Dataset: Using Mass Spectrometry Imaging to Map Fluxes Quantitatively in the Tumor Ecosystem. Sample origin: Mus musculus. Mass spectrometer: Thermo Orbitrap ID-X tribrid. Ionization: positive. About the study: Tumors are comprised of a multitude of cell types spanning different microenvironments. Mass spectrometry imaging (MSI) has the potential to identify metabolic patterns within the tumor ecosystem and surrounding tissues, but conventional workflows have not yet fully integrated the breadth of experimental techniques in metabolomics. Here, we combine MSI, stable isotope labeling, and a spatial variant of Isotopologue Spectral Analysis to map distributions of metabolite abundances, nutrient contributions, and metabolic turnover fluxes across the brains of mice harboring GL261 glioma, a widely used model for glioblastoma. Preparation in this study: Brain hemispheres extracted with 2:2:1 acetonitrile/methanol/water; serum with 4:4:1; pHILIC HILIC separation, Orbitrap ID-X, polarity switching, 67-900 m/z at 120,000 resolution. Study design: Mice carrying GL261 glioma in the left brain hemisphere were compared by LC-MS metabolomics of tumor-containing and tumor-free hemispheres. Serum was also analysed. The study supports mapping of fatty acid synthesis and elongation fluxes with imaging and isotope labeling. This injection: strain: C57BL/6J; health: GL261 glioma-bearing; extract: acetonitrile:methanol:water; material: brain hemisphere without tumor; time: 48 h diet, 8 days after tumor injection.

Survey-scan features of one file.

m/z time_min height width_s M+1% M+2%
116.037 3.12 7.7e3 9 - -
651.567 3.12 7.1e3 21 - -
730.574 3.12 6.7e3 41 - -
428.381 3.12 6.6e3 21 - -
773.629 3.12 6.3e3 36 - -
90.021 3.12 6.3e3 13 - -
200.094 3.12 5.9e3 13 - -
746.569 3.12 5.5e3 45 - -
151.096 3.12 5.2e3 8 - -
231.108 3.12 5.1e3 17 - -
104.107 3.12 4.9e3 26 - -
158.117 3.12 4.5e3 10 - -
777.642 3.12 4.5e3 38 - -
365.207 3.12 4.5e3 15 - -
337.083 3.12 3.3e3 10 - -
163.075 3.12 3.1e3 8 - -
725.531 3.12 3.0e3 17 - -
138.047 3.15 5.9e4 8 - -
104.071 3.15 5.5e4 36 - -
130.159 3.15 2.2e4 34 - -
225.118 3.15 1.5e4 17 - -
234.077 3.15 1.5e4 30 - -
224.114 3.15 1.4e4 17 - -
116.143 3.15 1.4e4 25 - -
113.035 3.15 1.1e4 11 - -
226.121 3.15 1.1e4 17 - -
220.142 3.15 1.1e4 13 - -
223.111 3.15 9.1e3 19 - -
245.077 3.15 7.4e3 8 - -
162.022 3.15 5.5e3 19 - -
765.604 3.15 5.3e3 25 - -
86.096 3.15 4.9e3 42 - -
88.076 3.15 4.6e3 26 - -
246.096 3.15 4.6e3 15 - -
154.123 3.15 4.5e3 36 - -
109.076 3.15 3.1e3 15 - -
117.048 3.15 3.0e3 9 - -
105.070 3.15 2.7e3 11 - -
127.073 3.18 2.5e4 15 - -
150.113 3.18 2.3e4 15 - -
221.145 3.18 1.4e4 7 - -
133.063 3.18 1.4e4 11 - -
274.092 3.18 1.3e4 21 - -
222.108 3.18 8.2e3 17 - -
292.103 3.18 7.4e3 17 - -
191.103 3.18 7.0e3 26 - -
195.123 3.18 6.5e3 45 - -
247.099 3.18 5.3e3 13 - -
221.104 3.18 5.1e3 11 - -
449.010 3.18 4.4e3 13 - -
194.103 3.18 3.9e3 21 - -
769.615 3.18 3.8e3 19 - -
249.106 3.18 3.1e3 9 - -
110.035 3.22 1.7e4 9 - -
132.056 3.22 1.3e4 13 - -
227.124 3.22 1.2e4 19 - -
139.046 3.22 1.1e4 7 - -
198.087 3.22 7.4e3 23 - -
404.142 3.22 5.4e3 19 - -
747.612 3.22 5.0e3 61 - -
80.037 3.22 4.9e3 34 - -
77.013 3.22 3.5e3 59 - -
245.093 3.22 2.7e3 11 - -
239.106 3.25 8.0e4 13 16 -
137.065 3.25 9.8e3 9 - -
89.060 3.25 7.7e3 23 - -
137.057 3.25 7.3e3 24 - -
138.030 3.25 5.4e3 11 - -
137.006 3.25 4.2e3 15 - -
273.084 3.28 7.9e4 15 30 20
142.063 3.28 3.8e4 11 - -
241.151 3.28 1.0e4 19 - -
137.038 3.28 1.0e4 11 - -
112.050 3.28 8.9e3 7 - -
137.036 3.28 8.4e3 15 - -
828.692 3.28 5.9e3 61 - -
745.606 3.28 4.6e3 38 - -
826.676 3.28 3.9e3 36 - -
324.129 3.28 3.8e3 19 - -
88.058 3.28 3.4e3 28 - -
227.070 3.28 3.2e3 17 - -
119.035 3.31 4.6e4 19 16 8
110.035 3.31 2.8e4 11 - -
221.145 3.31 2.1e4 7 - -
242.158 3.31 1.9e4 76 - -
295.066 3.31 1.1e4 11 - -
217.118 3.31 1.0e4 9 - -
161.092 3.31 9.8e3 7 - -
276.094 3.31 9.8e3 13 - -
200.094 3.31 7.4e3 17 - -
175.002 3.31 7.1e3 17 - -
199.180 3.31 6.2e3 28 - -
775.635 3.31 5.8e3 53 - -
277.098 3.31 5.5e3 11 - -
111.038 3.31 4.8e3 13 - -
137.527 3.31 3.0e3 11 - -
229.155 3.34 5.2e4 24 11 -
133.063 3.34 1.7e4 75 - -
94.040 3.34 1.2e4 13 - -
159.026 3.34 1.1e4 17 - -
